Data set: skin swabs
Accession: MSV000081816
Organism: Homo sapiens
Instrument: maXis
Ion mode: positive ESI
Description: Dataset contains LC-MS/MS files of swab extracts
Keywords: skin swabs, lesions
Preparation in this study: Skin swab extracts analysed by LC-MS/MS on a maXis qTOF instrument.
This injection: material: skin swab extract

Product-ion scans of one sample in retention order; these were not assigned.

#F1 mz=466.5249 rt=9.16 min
strong (>30%): 466.5304
medium (5-30%): 95.0801 102.0748 440.9720
weak (<5%): 80.9513 228.1181 249.1422 270.3175 304.0036 385.2851 451.3921

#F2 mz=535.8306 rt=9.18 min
strong (>30%): 228.1270 282.2786 408.7951 471.8010 489.8043
medium (5-30%): 175.0127 189.0589 228.0921 229.8066 273.7906 274.7964 280.8730 281.2929 284.2909 290.7908 315.8297 316.8041 318.7884 319.7962 363.7835 375.7833 381.8004 382.8091 426.8055 452.8036 469.8005 472.7971 513.8083

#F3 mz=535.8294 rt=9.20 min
strong (>30%): 282.2778 318.7882 471.7993 489.8064
medium (5-30%): 171.1008 211.0944 213.7898 215.7851 228.1158 274.8004 281.2923 289.7931 299.3048 319.7922 336.8142 337.7897 363.8002 381.8080 408.7929 426.8061 426.8538 451.7899 453.7854 469.7990 487.8164 490.8140 497.2750 512.8174

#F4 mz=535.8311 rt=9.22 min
strong (>30%): 281.2939 282.2765 363.7839 408.7826 453.7977 471.7980 489.8031
medium (5-30%): 98.9810 172.8570 174.8762 206.1521 257.0851 273.7905 274.8949 283.2773 284.0418 299.3061 318.7828 319.7979 359.8275 373.7564 379.7789 381.8140 397.7929 404.7939 426.8192 469.7913 487.8018

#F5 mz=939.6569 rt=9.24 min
strong (>30%): 101.0690 173.1135 190.9225 208.1305 219.1609 228.1163 289.2337 335.2466 360.0091 396.9759 539.9478 545.3508 555.9242 603.5217 604.5403 677.4426 773.5692 823.6049 853.5727 880.8707 885.7959 888.5225 936.7117 936.8241 937.1141 937.2056
medium (5-30%): 753.5223 938.1569

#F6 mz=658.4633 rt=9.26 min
strong (>30%): 115.1092 117.0900 173.1524 214.1529 233.1739 243.1750 272.1942
medium (5-30%): 81.0298 157.1227 174.1544 175.1359 231.1918 255.1595 280.1915 289.2353 291.2110 301.2157 307.2377 311.2152 347.2759 369.2609 427.2988 429.2766 485.3405 545.3689 559.3845 601.4249 603.4094

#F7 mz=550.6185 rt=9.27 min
strong (>30%): 548.6096 550.6229
medium (5-30%): 287.1452 297.8622 298.3451 348.0759 379.1498 489.7302
weak (<5%): 228.1236 229.1219 268.2576 278.8054 284.2694 296.3341 297.3314 309.0304 363.7921 367.1907 469.7444 469.9364 490.1807 493.4742 530.9809 538.5007 547.6016 548.5532

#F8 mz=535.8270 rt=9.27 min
strong (>30%): 218.8612 273.7885 274.8008 282.2783 287.8070 299.3015 318.7886 319.7934 381.7999 408.7887 426.7918 447.7719 453.7826 455.8102 471.7997 489.8017
medium (5-30%): 228.1254 228.8908 229.7968 231.7884 235.0195 245.7951 275.8025 354.8106 361.7844 427.7936 453.8981 469.8091

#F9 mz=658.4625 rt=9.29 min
strong (>30%): 115.1098 117.0901 173.1509 214.1530 231.1929 243.1757 347.2740
medium (5-30%): 97.0605 101.0937 115.0630 139.0667 174.1595 175.1350 185.1307 233.1777 255.1532 272.1927 289.2313 311.2141 371.2371 386.9660 445.3054 485.3363 487.3185 503.3478 543.3702 563.3867 619.4350

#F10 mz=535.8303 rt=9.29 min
strong (>30%): 282.2803 363.7871 426.7934 453.7812 471.7968 489.8047 490.8082
medium (5-30%): 139.1099 190.8648 199.7985 229.8077 246.8220 262.2254 272.8127 274.8069 316.7935 318.7981 336.7963 361.7926 365.1889 381.7953 398.0270 398.7929 406.7943 408.7871 454.7791 494.8238 512.8214

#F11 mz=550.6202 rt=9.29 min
strong (>30%): 548.6066 550.6214
medium (5-30%): 124.0866 150.9366 181.0999 191.9052 199.1317 228.1107 286.0813 293.2932 298.3464 318.7885 326.0270 343.3299 378.8374 413.7997 469.3470 471.6953 547.6024
weak (<5%): 229.9535 323.6552 362.2124 368.6927 379.8074 422.2231 510.8968 536.9944

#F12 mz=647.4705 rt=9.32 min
strong (>30%): 115.1083 116.1158 117.0890 173.1510 175.1261 233.1700 407.3041
medium (5-30%): 118.0923 119.0839 157.1161 159.1336 177.1485 231.1600 232.1989 234.1671 275.0189 282.2850 289.2355 291.2114 297.2129 299.1144 349.2487 364.2693 408.3004 468.1520 602.7218 608.2183 645.4753

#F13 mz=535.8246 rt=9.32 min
strong (>30%): 274.8024 281.2904 282.2780 299.3033 318.7879 319.7986 363.7914 381.8016 471.7858 489.8058
medium (5-30%): 172.8599 196.8724 229.8067 258.2048 273.7933 283.2809 289.7890 290.7912 336.8006 397.8847 408.7824 421.2457 453.7833 453.9995 457.1298 487.8149 491.8051 507.8169

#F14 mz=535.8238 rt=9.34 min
strong (>30%): 363.7897 408.7907 426.7932 489.8052
medium (5-30%): 169.0532 242.2070 244.7844 246.8021 255.2337 273.7865 274.7987 282.2772 282.3098 283.2849 299.3092 316.7920 318.7919 319.7081 335.8144 406.7928 451.7855 453.7771 455.7811 469.8041 471.7912 490.8022 507.8179 518.4856

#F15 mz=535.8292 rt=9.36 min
strong (>30%): 98.9823 228.1149 246.8075 274.7959 282.2726 318.7905 336.8009 363.7964 381.7933 408.7881 453.7811 471.7910 472.8113 489.8102 512.8183
medium (5-30%): 218.8648 252.8617 272.8044 275.8079 298.3615 299.2929 300.3033 302.7271 355.0785 406.8152 487.8104 507.8058 509.7674

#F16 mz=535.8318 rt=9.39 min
strong (>30%): 282.2772 318.7856 363.7856 408.7838 453.7776 471.7880 489.8096
medium (5-30%): 172.8584 228.7916 244.8304 253.2723 267.2741 274.8017 281.2926 290.7917 299.3088 319.7984 334.8039 352.2175 379.7757 406.7943 449.3859 449.8276 475.2751 487.8184 512.8237 532.4071 534.2885

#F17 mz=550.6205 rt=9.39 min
strong (>30%): 548.6151 550.6241
medium (5-30%): 182.8699 237.9813 283.1768 298.3399 343.9931 471.3631 547.6027 548.7925
weak (<5%): 215.0498 238.0034 276.9070 290.9418 299.3578 355.0641 388.8238 432.9974 469.0325 491.3862 535.5266 547.1617 548.5381

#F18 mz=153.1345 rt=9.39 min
strong (>30%): 153.1353
medium (5-30%): 129.9281

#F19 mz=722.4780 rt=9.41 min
strong (>30%): 383.1361 495.2608 551.3303 607.3882 663.4462 664.4450 685.4294
medium (5-30%): 166.1229 176.1370 253.0760 284.0322 327.0785 383.7921 384.1346 438.1455 439.2043 440.1978 471.3504 496.2660 511.8338 552.3263 552.3926 608.3870 663.3572 664.4957 665.4501 679.0436 679.6400

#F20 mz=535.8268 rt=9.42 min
strong (>30%): 274.7968 282.2773 299.3028 318.7898 336.7973 361.7908 363.7928 408.7847 453.7839 471.7916 472.8038 487.8141 489.8049 513.8110
medium (5-30%): 253.0396 281.0671 283.2901 286.0748 291.8039 299.2565 381.7847 408.2740 426.7898 451.7803 455.7924 465.7647 497.3588 532.4021

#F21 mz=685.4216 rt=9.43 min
strong (>30%): 115.1110 117.0899 173.1528 174.1522 231.1954 289.2325 429.2747
medium (5-30%): 87.0392 175.1323 214.1468 222.1196 228.1215 233.1720 243.1709 310.2264 373.2932 401.2774 446.3439 525.7452 599.9610 601.4551 618.4327 666.4490 682.1189 682.6115 683.4333 683.4739 683.5762

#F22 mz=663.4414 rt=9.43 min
strong (>30%): 327.0761 383.1384 495.2621 551.3234 663.4493
medium (5-30%): 250.1349 348.8478 384.1470 422.9915 439.1983 440.2085 496.2679 552.3221 607.3922 608.4053 609.3890 661.4408
weak (<5%): 97.1000 117.0894 226.1006 228.1161 268.8229 334.1686 367.2873 385.1457 499.1757 639.3710 643.5908

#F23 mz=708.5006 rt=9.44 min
strong (>30%): 383.1343 439.2056 495.2645 551.3282 607.3851 663.4503 708.5088
medium (5-30%): 117.1169 143.0851 173.1484 228.1181 231.1915 243.1529 327.0729 328.0786 406.0735 469.3499 496.2573 552.3455 608.3883 608.4144 609.4237 641.4263 652.4224 664.4520 706.1439 706.8275 706.9888

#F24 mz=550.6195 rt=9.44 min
strong (>30%): 548.6099
medium (5-30%): 117.9577 173.0119 182.8666 188.9434 190.8965 228.1243 232.9814 244.0008 247.1382 261.9458 280.1210 296.0746 296.3281 298.3518 304.0484 380.1160 418.8183 469.7060 487.9707 508.9792 511.0321 515.0231 531.3323 548.3882 548.4682
weak (<5%): 359.9770

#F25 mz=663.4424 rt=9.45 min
strong (>30%): 383.1386 439.2043 495.2646 551.3323 607.3857
medium (5-30%): 217.1300 226.1046 259.0947 307.1009 309.2765 327.0770 328.0767 343.9691 376.8872 430.7757 440.2052 447.1869 450.2414 495.3395 496.2707 496.3235 497.2689 531.6938 552.3305 560.9509 608.3719 619.9464 661.4187

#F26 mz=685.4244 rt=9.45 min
strong (>30%): 81.0294 115.1112 173.1509 175.1279 185.1278 214.1581 233.1726 243.1691
medium (5-30%): 99.0767 101.0940 133.0835 231.1986 232.1985 270.2206 272.1948 290.7190 311.2212 313.1915 314.1869 326.7590 347.2778 445.3030 485.3427 538.4363 544.3934 546.3629 665.4578 675.4340

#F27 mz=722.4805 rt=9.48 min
strong (>30%): 607.3865 663.4532
medium (5-30%): 171.1402 275.0263 283.9053 304.9716 316.8001 327.0674 333.8865 343.9831 383.1385 404.7890 428.2801 439.2088 439.2237 440.1938 455.0120 495.2579 496.2608 506.3395 551.3384 552.3253 608.3965 619.0517 664.4613 665.4446 685.4262 719.6436

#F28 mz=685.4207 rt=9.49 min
strong (>30%): 115.1097 117.0886 173.1532 231.1944 685.4306
medium (5-30%): 112.1196 156.1452 175.1291 185.1317 214.1513 233.1744 234.1794 243.1710 249.2077 272.1974 289.2380 291.2293 299.2330 301.2191 311.2173 312.2192 330.7449 427.2961 429.2800 487.3237 488.3311 543.3826 559.3882

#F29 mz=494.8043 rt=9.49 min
strong (>30%): 228.1171 318.7831 453.7809 487.8029 489.8032
medium (5-30%): 116.9925 127.1452 207.0130 217.8006 252.9744 265.2703 309.2430 326.7379 363.7948 379.7974 391.1442 397.7900 404.8135 426.8885 437.9912 451.8027 454.7517 463.5075 465.7818 471.7939 475.4142 490.8021 494.8051

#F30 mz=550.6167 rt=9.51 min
strong (>30%): 298.3464 311.3016 547.6006 548.6154
medium (5-30%): 153.0495 211.1283 264.2488 282.2812 290.9869 293.9517 296.2854 310.0601 347.2104 350.3015 363.0755 367.9453 381.1762 385.1363 408.7817 427.3432 489.7935 490.3446 496.3993 508.8748 529.9901 531.3640 536.9932 548.3459

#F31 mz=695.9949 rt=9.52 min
strong (>30%): 82.9405 101.0931 115.1108 173.1642 175.1331 228.1105 231.1900 233.1611 234.1796 247.1845 256.2383 303.8317 310.2192 330.2275 389.2483 445.3024 479.1473 515.9602 601.4308 685.9990 694.0423

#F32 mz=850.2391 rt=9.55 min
strong (>30%): 281.0478 299.0671 355.0677 371.0973 445.1164 446.1238 808.0000
medium (5-30%): 147.0563 223.0589 224.0655 266.9948 267.0164 285.0056 340.9819 356.0718 369.3712 372.1046 382.0439 429.1121 431.0800 446.0641 520.1404 660.5880 686.6155 775.0444 808.9953 847.5981 850.2487

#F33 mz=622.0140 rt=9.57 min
strong (>30%): 203.9861 228.1199 245.9359 280.0582 305.1846 313.9358 349.9994 391.2303 405.1501 407.2763 424.2802 428.8017 459.2862 475.9837 497.9387 550.2867 558.0092 561.3375 579.9161 580.0001 580.5331 601.5007 610.4911 619.3865
medium (5-30%): 239.1824 429.2913 564.4567 620.3815

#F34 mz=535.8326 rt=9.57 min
strong (>30%): 273.7937 282.2780 318.7878 408.7915 426.7907 453.7979 487.8086 489.8062 512.8254
medium (5-30%): 245.7965 274.8109 281.2918 284.3279 291.7784 308.8053 317.7912 338.8935 381.8019 382.8067 424.8105 427.8225 455.7810 469.8031 471.7959 489.7333 493.8191 495.0194 495.8131

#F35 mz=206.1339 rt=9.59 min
strong (>30%): 206.1373
medium (5-30%): 188.1283
weak (<5%): 76.0719 102.0538 102.9240 109.0713 116.9704 118.9622 137.9876 148.0819 153.1022 163.1221 164.1201 170.1224 181.9664 182.9747 189.0399 189.1345 198.0143

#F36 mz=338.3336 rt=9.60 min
strong (>30%): 80.9460 135.1170 168.8640 171.1534 184.0641 184.9997 202.9791 226.9921 233.0437 277.8988 282.2795 295.9374 309.0692 315.0463 321.1823

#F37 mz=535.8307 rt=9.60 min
strong (>30%): 282.2786 363.7854 408.7934 471.8009 489.8073
medium (5-30%): 123.1159 246.8086 274.8042 281.2910 289.7908 290.7947 292.8041 316.7961 318.7953 319.7927 336.7961 357.8175 359.8071 361.7980 378.7091 397.7973 406.7917 409.7853 428.7896 453.7868 496.1908 496.8165 512.8134

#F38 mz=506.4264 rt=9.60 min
strong (>30%): 98.9810 127.1452 254.2437 403.7914 447.3951
medium (5-30%): 115.9673 117.0875 133.0962 183.1883 196.1677 228.1225 231.1043 265.2075 300.0282 306.2093 332.9558 356.9790 366.1633 381.1407 420.9839 429.2908 431.2547 441.9623 448.3920 467.2291 470.1974 485.8120 504.3687

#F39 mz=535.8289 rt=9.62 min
strong (>30%): 274.7967 282.2805 318.7982 363.7875 408.7848 471.7971 489.8069
medium (5-30%): 95.0834 178.0574 228.8002 244.8071 269.8159 273.7960 275.7994 291.8005 308.8055 335.2115 336.7952 359.8436 381.7956 393.2582 407.7935 453.7852 454.5470 469.8018 487.8072 490.8027 507.8158

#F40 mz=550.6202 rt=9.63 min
strong (>30%): 298.3444 539.4980 548.6089
medium (5-30%): 139.1035 155.1769 206.1421 222.1262 228.1152 239.1578 259.0358 277.0353 296.3365 298.9727 299.3483 311.3142 319.1274 401.9561 509.5096 527.9946 536.4955 547.6089 547.8077
weak (<5%): 439.2326 537.9406

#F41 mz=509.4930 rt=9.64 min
strong (>30%): 254.2461 282.2744 509.4993
medium (5-30%): 113.0568 127.1468 183.2071 213.9675 226.2098 253.2696 255.2437 256.9356 262.8964 268.0601 271.2673 281.2971 284.6914 287.1761 299.2986 300.3085 301.3161 311.3093 323.1452 404.7983 424.8179 469.3879 489.8044 507.3380 507.5156

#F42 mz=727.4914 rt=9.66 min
strong (>30%): 115.1094 214.1492 231.1916 725.0242 725.5256
medium (5-30%): 173.1333 175.1584 203.0228 233.1648 301.2175 313.1965 330.2445 346.0114 357.1971 371.2297 387.2792 430.2985 479.2579 487.3173 505.3450 664.5543 688.9514 710.5650 716.4873 717.0118 723.7508 724.7206

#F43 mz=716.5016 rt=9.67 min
strong (>30%): 115.1099 117.0903 173.1521 233.1802
medium (5-30%): 101.0938 121.0972 157.1192 231.1895 250.2056 272.1908 327.7650 330.7339 370.2609 393.2056 405.3168 447.3933 486.3448 533.8926 545.2448 563.9271 572.9603 601.4342 619.4421 661.4813 670.5582 677.4625 679.4664 714.5303

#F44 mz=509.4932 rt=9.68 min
strong (>30%): 123.1125 183.2146 216.1529 228.1274 254.2511 255.2443 265.1914 271.2747 281.2429 282.2768 309.3220 310.3062 465.2137 469.3765 489.8088 509.4975
medium (5-30%): 243.2402 265.1100 266.1966 272.2750 311.9569 356.9869 396.7263 404.7989 453.8455 469.7975 475.8698 507.4617

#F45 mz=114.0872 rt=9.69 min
strong (>30%): 114.0906
medium (5-30%): 83.0584 93.9497

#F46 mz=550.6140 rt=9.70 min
strong (>30%): 548.6110 550.6216
medium (5-30%): 124.0839 191.1681 201.1058 262.0344 264.0452 264.9811 282.2949 290.9261 294.3157 296.2501 298.2711 298.3471 302.0274 345.2354 465.0269 514.3829 527.0392 532.3864 539.9913 548.3486
weak (<5%): 190.9005 391.1552 466.9636 490.3190 495.0096 547.5847

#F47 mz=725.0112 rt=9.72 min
strong (>30%): 115.1077 117.0475 173.1499 197.0299 227.1174 231.1879 255.1561 269.7186 272.2087 278.1836 291.6810 330.2356 369.2783 387.2531 429.2846 563.3962 660.4910 663.4481 680.4641 717.0253 723.5032
medium (5-30%): 174.1575 486.3466 538.3566 551.4947 679.4868

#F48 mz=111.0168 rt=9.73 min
strong (>30%): 78.9960 98.0063 111.0178

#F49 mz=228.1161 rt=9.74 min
strong (>30%): 100.1146 118.9603 159.9933 175.1471 200.9722

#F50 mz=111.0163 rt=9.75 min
strong (>30%): 100.0071 111.0188

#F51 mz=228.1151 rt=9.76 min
strong (>30%): 145.9762 156.0733 163.9611 182.9578 185.0726 185.9964 210.1072
